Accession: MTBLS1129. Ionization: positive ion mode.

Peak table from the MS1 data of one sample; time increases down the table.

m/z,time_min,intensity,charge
342.166,1.97,1.1e4,-
250.093,1.97,1.1e4,-
272.933,1.97,4.7e3,-
515.316,1.97,1.6e4,-
306.543,1.97,1.3e4,2
263.593,1.97,1.2e4,-
310.128,1.97,6.9e3,-
459.554,1.97,4.7e3,-
299.082,1.97,4.2e3,-
419.214,1.98,1.0e4,-
590.123,1.98,8.4e3,-
352.193,1.98,7.4e3,-
236.070,1.98,7.2e3,-
452.095,1.98,6.2e3,-
328.693,1.98,5.5e3,2
479.066,1.98,4.2e3,2
371.542,1.98,4.1e3,3
430.204,1.98,1.7e4,2
427.195,1.98,9.5e3,2
305.086,1.98,6.3e3,-
446.212,1.98,5.8e3,3
589.777,1.98,5.7e3,2
443.723,1.98,4.9e3,2
460.098,1.98,4.9e3,-
471.070,1.98,4.0e3,-
509.221,1.99,1.6e4,2
487.240,1.99,9.0e3,2
498.228,1.99,6.8e3,-
465.703,1.99,6.7e3,2
479.726,1.99,4.1e3,-
370.205,1.99,1.9e4,3
273.819,1.99,6.4e3,-
663.325,1.99,5.7e3,-
554.802,1.99,4.7e3,2
118.122,2.00,4.9e3,-
368.149,2.00,4.6e3,-
377.523,2.01,2.4e4,3
565.779,2.01,1.2e4,2
403.885,2.01,9.2e3,3
371.239,2.01,8.1e3,2
